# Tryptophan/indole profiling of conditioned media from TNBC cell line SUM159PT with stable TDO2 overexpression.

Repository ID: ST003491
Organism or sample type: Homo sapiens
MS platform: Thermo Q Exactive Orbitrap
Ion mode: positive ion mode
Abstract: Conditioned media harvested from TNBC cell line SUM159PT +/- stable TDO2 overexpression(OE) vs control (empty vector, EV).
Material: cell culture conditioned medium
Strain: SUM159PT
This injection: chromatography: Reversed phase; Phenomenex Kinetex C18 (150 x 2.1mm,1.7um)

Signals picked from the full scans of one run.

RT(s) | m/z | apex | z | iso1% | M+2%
151 | 517.370 | 4.1e4 | 1 | 21 | -
151 | 732.553 | 1.8e4 | - | - | -
151 | 84.057 | 1.2e4 | - | - | -
151 | 789.618 | 1.2e4 | 1 | 29 | -
151 | 703.574 | 9.2e3 | - | - | -
151 | 495.388 | 8.9e3 | - | - | -
151 | 834.524 | 8.2e3 | - | - | -
151 | 812.615 | 7.2e3 | - | - | -
151 | 809.515 | 6.1e3 | - | - | -
151 | 745.556 | 6.0e3 | - | - | -
151 | 112.018 | 5.1e3 | - | - | -
151 | 81.617 | 4.8e3 | - | - | -
151 | 150.128 | 4.2e3 | - | - | -
151 | 261.088 | 3.9e3 | - | - | -
151 | 151.096 | 3.9e3 | - | - | -
151 | 795.573 | 3.4e3 | - | - | -
151 | 540.446 | 3.4e3 | - | - | -
151 | 850.553 | 3.1e3 | - | - | -
151 | 533.344 | 2.7e3 | - | - | -
151 | 740.519 | 2.3e3 | - | - | -
151 | 87.510 | 2.1e3 | - | - | -
152 | 473.344 | 4.5e4 | 1 | 28 | -
152 | 468.389 | 3.7e4 | 1 | 28 | 5
152 | 451.362 | 9.4e3 | 1 | 26 | -
152 | 496.420 | 6.3e3 | - | - | -
152 | 814.509 | 3.6e3 | - | - | -
152 | 833.650 | 2.2e3 | - | - | -
152 | 429.318 | 6.3e4 | 1 | 28 | -
152 | 424.363 | 3.3e4 | 1 | 25 | -
152 | 407.336 | 1.5e4 | 1 | 18 | -
152 | 452.394 | 8.1e3 | 1 | 28 | -
152 | 154.990 | 4.6e3 | - | - | -
152 | 336.326 | 4.3e3 | - | - | -
153 | 80.948 | 7.8e4 | - | - | -
153 | 385.292 | 5.7e4 | 1 | 20 | -
153 | 380.337 | 2.6e4 | 1 | 21 | -
153 | 363.310 | 2.1e4 | 1 | 21 | -
153 | 408.368 | 8.4e3 | - | - | -
153 | 341.266 | 8.5e4 | 1 | 17 | -
153 | 74.096 | 5.4e4 | - | - | -
